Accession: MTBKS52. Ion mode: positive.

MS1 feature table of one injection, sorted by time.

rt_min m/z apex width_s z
5.98 157.998 3.7e1 7 -
5.98 110.022 1.8e1 4 -
5.99 186.957 4.0e1 7 -
6.00 1311.220 2.0e1 8 -
6.02 233.070 1.8e1 2 -
6.03 169.976 1.5e1 18 -
6.05 469.086 7.4e1 2 1
6.05 631.116 6.6e1 4 -
6.05 353.071 4.0e1 6 -
6.05 771.158 1.5e1 6 -
6.05 775.156 5.9e1 4 1
6.05 186.953 3.8e1 5 -
6.07 1048.113 1.9e1 3 -
6.07 115.968 1.8e1 6 -
6.10 331.068 4.7e1 5 -
6.10 761.150 3.8e1 5 -
6.11 158.005 4.1e1 12 -
6.11 112.021 2.7e1 9 -
6.11 113.968 6.7e1 71 -
6.11 691.157 4.1e1 3 -
6.12 111.024 4.6e1 5 -
6.13 692.178 1.5e1 4 -
6.14 715.137 3.1e1 3 -
6.14 112.018 2.2e1 9 -
6.14 867.197 1.6e1 4 -
6.15 141.960 3.5e1 20 -
6.16 797.219 2.0e1 3 -
6.16 186.959 4.6e1 7 -
6.17 130.011 1.8e1 9 -
6.21 1048.247 1.9e1 5 -
6.22 479.101 2.1e1 6 -
6.22 824.282 1.9e1 5 -
6.22 158.002 3.4e1 11 -
6.22 801.160 2.6e1 4 -
6.27 111.989 2.5e1 9 -
6.28 186.952 3.6e1 7 -
6.28 691.172 2.8e1 3 -
6.29 331.065 6.5e1 5 -
6.29 509.110 5.9e1 3 1
6.29 102.019 1.8e1 8 -
6.30 399.176 4.1e1 4 -
6.30 711.133 2.6e1 6 -
6.30 139.990 1.4e1 5 -
6.31 430.101 7.8e1 3 -
6.32 179.142 5.0e1 4 -
6.32 197.151 2.6e1 4 -
6.33 161.134 2.7e1 2 -
6.33 612.122 1.7e1 4 -
6.33 895.178 1.9e1 5 -
6.34 112.959 1.4e1 7 -
6.36 112.020 2.7e1 19 -
6.37 479.125 2.4e1 3 -
6.39 778.161 5.3e1 4 -
6.40 874.090 5.0e1 3 -
6.40 102.017 1.6e1 3 -
6.41 556.126 6.3e1 3 -
6.41 810.215 5.8e1 3 -
6.41 817.129 4.5e1 3 -
6.45 141.963 3.8e1 15 -
6.46 130.012 2.1e1 5 -
6.46 111.984 1.7e1 9 -
6.47 729.141 6.7e1 4 1
6.47 158.005 3.1e1 6 -
6.47 102.023 1.6e1 7 -
6.48 186.954 3.9e1 14 -
6.52 130.970 6.3e1 44 -
6.53 158.004 3.9e1 6 -
6.53 112.962 1.8e1 5 -
6.53 130.007 1.6e1 3 -
6.55 145.930 1.8e1 3 -
6.55 169.979 1.6e1 15 -
6.57 111.022 6.3e1 50 -
6.57 977.189 1.4e1 5 -
6.59 130.010 2.1e1 4 -
6.65 154.986 1.7e1 4 -
6.66 226.090 2.6e1 3 -
6.67 102.018 1.9e1 6 -
6.69 141.962 3.4e1 4 -
6.70 112.018 2.8e1 7 -
6.71 158.002 3.3e1 12 -
6.72 128.957 5.0e1 4 -
6.72 169.973 1.6e1 6 -
6.73 158.006 3.3e1 5 -
6.73 159.965 1.4e1 10 -
6.75 111.024 5.7e1 3 -
6.76 557.126 2.8e1 4 -
6.76 112.966 1.6e1 3 -
6.77 115.966 2.1e1 12 -
6.78 141.961 4.5e1 6 -
6.79 112.020 2.7e1 5 -
6.79 111.984 1.8e1 4 -
6.81 110.021 2.3e1 6 -
6.82 102.024 1.6e1 4 -
6.83 111.990 2.0e1 4 -
6.83 130.011 1.9e1 20 -
6.85 100.513 1.9e1 27 -
6.85 110.024 1.9e1 3 -
6.86 112.021 2.9e1 10 -
6.88 130.015 1.7e1 6 -
6.90 128.955 5.5e1 105 -
